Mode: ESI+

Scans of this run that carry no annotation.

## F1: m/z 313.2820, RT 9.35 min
[88.081,0.23]; [95.083,0.30]; [191.005,0.36]; [192.988,0.14]; [205.024,0.29]; [207.038,0.32]; [207.112,0.26]; [248.989,1.00]; [249.996,0.16]; [265.024,0.65]

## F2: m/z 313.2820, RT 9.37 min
[85.100,0.21]; [191.010,0.32]; [192.984,0.42]; [207.035,0.22]; [208.041,0.22]; [225.048,0.36]; [249.001,1.00]; [250.001,0.26]; [265.023,0.60]; [283.058,0.22]

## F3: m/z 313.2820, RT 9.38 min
[73.053,0.16]; [95.085,0.16]; [106.092,0.16]; [192.990,0.29]; [205.025,0.17]; [207.037,0.16]; [248.996,1.00]; [249.997,0.21]; [265.029,0.42]; [298.323,0.15]

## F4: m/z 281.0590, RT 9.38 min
[69.072,0.51]; [79.058,0.69]; [81.075,0.80]; [83.089,1.00]; [93.074,1.00]; [95.089,0.77]; [97.071,0.48]; [97.104,0.73]; [107.089,0.69]; [111.085,0.58]

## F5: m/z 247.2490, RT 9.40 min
[81.073,0.15]; [93.074,0.15]; [95.081,0.12]; [107.065,0.21]; [117.074,0.08]; [119.004,0.10]; [124.092,1.00]; [125.096,0.20]; [148.092,0.21]; [191.008,0.28]

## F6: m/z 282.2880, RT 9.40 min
[69.074,0.58]; [79.058,0.64]; [81.074,0.60]; [83.090,1.00]; [91.057,0.24]; [93.075,0.59]; [95.091,0.72]; [97.069,0.29]; [97.106,0.44]; [107.089,0.45]

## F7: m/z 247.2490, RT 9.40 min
[66.031,0.20]; [81.077,0.10]; [91.057,0.26]; [107.067,0.17]; [124.092,1.00]; [136.002,0.13]; [148.091,0.25]; [164.959,0.28]; [191.005,0.12]; [200.066,0.15]

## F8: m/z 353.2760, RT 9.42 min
[75.030,0.22]; [79.059,0.23]; [81.074,0.39]; [85.052,0.41]; [91.056,0.29]; [95.089,0.78]; [99.064,0.31]; [105.076,0.26]; [109.071,0.75]; [165.132,1.00]

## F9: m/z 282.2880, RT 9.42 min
[69.073,0.72]; [77.042,0.43]; [79.058,0.58]; [81.073,0.46]; [83.089,1.00]; [93.073,0.88]; [95.090,0.56]; [97.067,0.38]; [97.106,0.70]; [107.089,0.57]

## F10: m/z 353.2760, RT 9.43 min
[75.031,0.30]; [81.074,0.38]; [83.089,0.24]; [91.058,0.33]; [95.089,0.31]; [105.072,0.25]; [107.089,0.25]; [109.070,0.47]; [119.089,0.21]; [165.134,1.00]

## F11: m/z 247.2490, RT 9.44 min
[83.065,0.16]; [91.060,0.17]; [93.072,0.16]; [107.068,0.19]; [121.112,0.26]; [121.128,0.18]; [124.091,1.00]; [125.089,0.13]; [130.909,0.14]; [149.912,0.29]

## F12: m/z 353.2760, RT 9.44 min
[77.045,0.25]; [81.073,0.34]; [93.075,0.37]; [95.091,0.31]; [99.068,0.24]; [105.073,0.30]; [109.070,0.43]; [109.108,0.24]; [165.134,1.00]; [217.078,0.24]

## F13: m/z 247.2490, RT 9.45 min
[79.054,0.10]; [83.062,0.07]; [83.069,0.08]; [93.075,0.08]; [107.064,0.09]; [124.091,1.00]; [125.087,0.05]; [148.094,0.13]; [149.916,0.09]; [177.071,0.06]

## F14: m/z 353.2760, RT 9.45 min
[81.075,0.35]; [93.075,0.32]; [95.091,0.52]; [99.065,0.34]; [105.076,0.30]; [107.090,0.44]; [109.068,1.00]; [147.121,0.29]; [159.184,0.32]; [165.135,0.48]

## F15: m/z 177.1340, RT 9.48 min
[77.042,0.30]; [91.058,1.00]; [92.063,0.14]; [103.059,0.21]; [105.073,0.55]; [107.053,0.26]; [115.059,0.20]; [117.074,0.31]; [119.089,0.72]; [122.076,0.20]

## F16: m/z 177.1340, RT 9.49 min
[77.043,0.29]; [91.058,1.00]; [103.059,0.12]; [105.074,0.51]; [107.053,0.20]; [115.059,0.29]; [117.074,0.35]; [119.090,0.81]; [122.074,0.17]; [128.066,0.12]

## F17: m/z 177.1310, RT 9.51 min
[77.042,0.39]; [79.057,0.19]; [91.058,1.00]; [103.058,0.35]; [105.074,0.51]; [107.053,0.41]; [115.059,0.36]; [117.075,0.47]; [119.090,0.67]; [122.078,0.20]

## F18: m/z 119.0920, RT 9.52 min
[65.044,0.10]; [77.042,1.00]; [78.049,0.24]; [79.047,0.06]; [82.058,0.04]; [91.060,0.39]; [91.092,0.05]

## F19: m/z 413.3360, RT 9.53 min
[91.063,0.04]; [113.079,0.08]; [116.056,0.16]; [118.993,0.05]; [170.108,0.08]; [172.120,0.07]; [183.110,0.05]; [331.094,0.04]; [358.838,0.04]; [413.332,1.00]

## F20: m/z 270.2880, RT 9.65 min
[71.088,0.11]; [78.041,0.09]; [86.064,0.10]; [88.081,0.25]; [102.098,0.36]; [102.114,0.14]; [116.112,0.17]; [130.125,0.17]; [204.081,0.14]; [270.287,1.00]

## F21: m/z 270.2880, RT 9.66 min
[116.114,0.13]; [130.124,0.10]; [131.132,0.07]; [172.175,0.22]; [176.076,0.07]; [191.879,0.09]; [232.005,0.06]; [232.084,0.10]; [267.987,0.07]; [270.285,1.00]

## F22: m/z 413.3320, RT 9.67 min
[76.034,0.05]; [79.058,0.05]; [95.086,0.04]; [116.055,0.16]; [117.063,0.06]; [144.058,0.04]; [193.105,0.04]; [258.904,0.10]; [341.849,0.05]; [413.336,1.00]

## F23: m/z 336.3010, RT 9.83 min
[72.049,0.70]; [81.074,0.28]; [91.057,0.45]; [93.072,0.32]; [95.090,0.48]; [109.066,0.37]; [109.105,0.64]; [123.081,0.28]; [165.134,1.00]; [238.223,0.32]

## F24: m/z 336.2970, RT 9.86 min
[72.049,0.62]; [81.076,0.65]; [93.075,0.71]; [95.090,1.00]; [107.089,0.40]; [109.070,0.84]; [109.104,0.43]; [134.102,0.57]; [165.137,0.83]; [171.124,0.44]

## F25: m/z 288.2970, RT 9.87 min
[70.065,0.13]; [88.080,1.00]; [95.054,0.09]; [95.092,0.12]; [106.093,0.27]; [138.958,0.14]; [140.954,0.16]; [177.067,0.08]; [270.294,0.10]; [288.294,0.12]

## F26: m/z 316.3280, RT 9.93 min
[67.031,0.34]; [70.066,0.89]; [89.047,0.44]; [91.061,0.86]; [102.102,0.31]; [106.098,0.38]; [176.077,0.42]; [272.300,1.00]; [298.321,0.40]; [303.149,0.53]

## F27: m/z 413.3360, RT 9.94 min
[83.087,0.04]; [89.029,0.08]; [99.068,0.04]; [116.057,0.12]; [117.059,0.04]; [204.092,0.06]; [239.183,0.04]; [267.105,0.04]; [309.144,0.04]; [413.331,1.00]

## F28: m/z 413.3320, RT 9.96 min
[72.079,0.25]; [78.991,0.07]; [99.093,0.11]; [116.061,0.23]; [121.111,0.09]; [128.147,0.11]; [135.124,0.24]; [193.114,0.06]; [372.136,0.14]; [413.333,1.00]

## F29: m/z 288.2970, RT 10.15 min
[70.068,1.00]; [71.088,0.14]; [88.076,0.57]; [106.091,0.57]; [147.074,0.41]; [156.966,0.22]; [221.032,0.15]; [224.049,0.12]; [270.287,0.65]; [288.299,0.55]

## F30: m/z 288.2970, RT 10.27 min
[70.069,0.14]; [88.080,1.00]; [97.038,0.12]; [102.099,0.27]; [106.092,0.34]; [166.137,0.09]; [175.012,0.08]; [226.257,0.08]; [270.294,0.13]; [288.293,0.29]

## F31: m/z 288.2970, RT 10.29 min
[68.054,0.12]; [70.071,0.09]; [86.062,0.05]; [88.080,1.00]; [89.081,0.05]; [102.104,0.05]; [106.092,0.19]; [123.126,0.08]; [135.070,0.11]; [288.294,0.15]

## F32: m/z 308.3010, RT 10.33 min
[72.048,1.00]; [73.055,0.08]; [79.061,0.07]; [81.073,0.07]; [95.088,0.16]; [100.081,0.14]; [105.074,0.06]; [114.095,0.10]; [128.114,0.10]; [207.887,0.07]

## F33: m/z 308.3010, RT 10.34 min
[67.058,0.09]; [72.048,1.00]; [81.074,0.11]; [91.058,0.09]; [95.088,0.22]; [100.080,0.36]; [109.101,0.09]; [114.095,0.21]; [128.110,0.08]; [209.881,0.11]

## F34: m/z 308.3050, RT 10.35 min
[72.048,1.00]; [79.059,0.09]; [81.075,0.08]; [83.093,0.08]; [91.060,0.09]; [95.088,0.10]; [100.080,0.21]; [114.092,0.09]; [142.128,0.12]; [209.882,0.11]

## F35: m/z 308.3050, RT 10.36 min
[72.048,1.00]; [73.050,0.09]; [81.075,0.36]; [83.089,0.12]; [95.090,0.27]; [97.106,0.08]; [100.081,0.11]; [114.094,0.34]; [123.121,0.11]; [209.874,0.19]

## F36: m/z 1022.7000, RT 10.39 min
[86.100,0.43]; [199.186,0.59]; [227.182,0.80]; [328.196,0.59]; [338.242,1.00]; [342.208,0.43]; [356.252,0.83]; [441.283,0.70]; [451.325,0.42]; [469.338,0.55]

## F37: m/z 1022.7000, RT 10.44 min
[199.186,0.42]; [227.183,1.00]; [229.124,0.48]; [328.195,0.63]; [338.241,0.70]; [342.212,0.50]; [356.251,0.89]; [441.282,0.52]; [469.336,0.67]; [685.470,0.37]

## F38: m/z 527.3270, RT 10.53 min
[210.026,0.09]; [229.132,0.10]; [306.168,0.18]; [346.899,0.10]; [386.910,0.17]; [467.265,0.10]; [483.284,0.10]; [486.024,0.29]; [488.036,0.11]; [527.328,1.00]

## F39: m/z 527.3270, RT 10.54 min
[306.163,0.17]; [386.914,0.16]; [388.402,0.09]; [399.921,0.12]; [467.271,0.12]; [482.295,0.10]; [486.034,0.71]; [487.040,0.21]; [489.747,0.10]; [527.329,1.00]

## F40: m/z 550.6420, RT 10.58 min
[217.025,0.01]; [296.338,0.02]; [298.354,0.16]; [299.358,0.04]; [550.642,1.00]

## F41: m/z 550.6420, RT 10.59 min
[298.353,0.18]; [299.357,0.02]; [550.641,1.00]

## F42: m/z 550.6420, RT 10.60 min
[85.105,0.01]; [212.012,0.01]; [296.339,0.02]; [298.354,0.13]; [299.357,0.02]; [550.642,1.00]

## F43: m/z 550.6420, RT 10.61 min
[296.338,0.01]; [298.354,0.10]; [299.358,0.02]; [550.642,1.00]

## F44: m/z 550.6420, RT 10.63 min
[207.034,0.01]; [296.341,0.02]; [298.356,0.15]; [299.361,0.03]; [300.360,0.01]; [550.640,1.00]

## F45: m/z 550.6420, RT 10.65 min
[207.042,0.01]; [267.005,0.02]; [281.067,0.02]; [296.337,0.01]; [297.344,0.01]; [298.356,0.13]; [299.357,0.04]; [368.044,0.01]; [470.040,0.01]; [550.641,1.00]

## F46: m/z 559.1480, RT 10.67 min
[145.103,0.01]; [185.142,0.01]; [236.253,0.01]; [267.033,0.01]; [276.150,0.01]; [283.049,0.01]; [431.479,0.03]; [513.918,0.01]; [543.122,0.02]; [559.146,1.00]

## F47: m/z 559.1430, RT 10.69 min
[151.039,0.01]; [155.091,0.02]; [175.065,0.01]; [274.135,0.03]; [286.136,0.02]; [426.359,0.02]; [436.530,0.02]; [447.244,0.03]; [471.741,0.02]; [559.145,1.00]

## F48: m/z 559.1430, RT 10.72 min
[199.130,0.07]; [236.250,0.07]; [240.237,0.04]; [265.172,0.07]; [272.205,0.04]; [349.142,0.11]; [467.795,0.06]; [476.130,0.09]; [519.490,0.04]; [559.148,1.00]

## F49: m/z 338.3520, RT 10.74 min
[69.072,0.55]; [79.057,0.32]; [81.075,0.35]; [83.089,1.00]; [93.076,1.00]; [95.088,0.61]; [97.071,0.62]; [97.106,0.64]; [109.103,0.47]; [125.095,0.48]

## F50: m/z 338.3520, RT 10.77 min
[67.055,0.37]; [79.057,0.51]; [81.074,0.69]; [83.089,1.00]; [93.074,0.48]; [95.093,0.55]; [97.071,0.55]; [97.106,0.71]; [107.088,0.62]; [109.103,0.80]

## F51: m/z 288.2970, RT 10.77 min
[72.094,0.19]; [88.082,1.00]; [103.097,0.13]; [106.087,0.38]; [107.095,0.22]; [140.950,0.15]; [148.057,0.13]; [228.102,0.14]; [270.295,0.24]; [288.300,0.81]

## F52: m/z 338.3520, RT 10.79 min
[69.073,0.64]; [79.058,0.75]; [81.074,0.74]; [83.090,0.84]; [93.074,0.89]; [95.088,1.00]; [97.068,0.65]; [97.104,0.50]; [107.089,0.45]; [121.107,0.44]

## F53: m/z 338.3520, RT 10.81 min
[81.075,0.46]; [83.090,0.56]; [93.074,0.78]; [95.088,1.00]; [97.069,0.46]; [97.106,0.57]; [100.081,0.49]; [111.082,0.49]; [121.105,0.46]; [135.121,0.46]

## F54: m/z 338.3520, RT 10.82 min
[69.073,0.85]; [79.058,0.62]; [81.074,0.51]; [83.090,0.84]; [91.059,0.48]; [93.075,1.00]; [95.089,0.62]; [97.104,0.79]; [100.081,0.45]; [107.089,0.80]

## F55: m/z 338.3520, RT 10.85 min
[69.073,0.42]; [81.073,0.56]; [83.089,0.79]; [91.056,0.37]; [93.074,0.72]; [95.090,1.00]; [97.070,0.38]; [97.106,0.67]; [107.091,0.42]; [109.105,0.42]

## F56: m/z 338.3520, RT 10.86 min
[69.073,0.54]; [79.058,0.53]; [81.074,0.49]; [83.088,1.00]; [93.075,0.70]; [95.090,0.57]; [97.105,0.53]; [107.090,0.72]; [111.086,0.47]; [121.106,0.44]

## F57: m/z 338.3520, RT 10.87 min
[79.058,0.53]; [81.074,0.82]; [83.089,1.00]; [93.073,0.96]; [95.090,0.86]; [97.069,0.97]; [97.106,0.83]; [100.080,0.50]; [107.091,0.56]; [109.105,0.52]

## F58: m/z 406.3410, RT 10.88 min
[90.977,0.06]; [94.031,0.05]; [162.057,0.04]; [165.081,0.14]; [250.098,0.05]; [360.331,1.00]; [361.340,0.16]

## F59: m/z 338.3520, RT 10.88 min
[69.074,0.55]; [79.058,0.52]; [81.074,0.53]; [83.090,0.82]; [91.059,0.49]; [93.072,0.77]; [95.089,1.00]; [97.105,0.74]; [107.089,0.52]; [135.121,0.52]

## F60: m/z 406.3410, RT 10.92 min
[83.090,0.14]; [155.089,0.08]; [177.043,0.06]; [208.107,0.06]; [209.096,0.07]; [248.961,0.11]; [266.120,0.16]; [275.137,0.07]; [355.784,0.08]; [360.336,1.00]
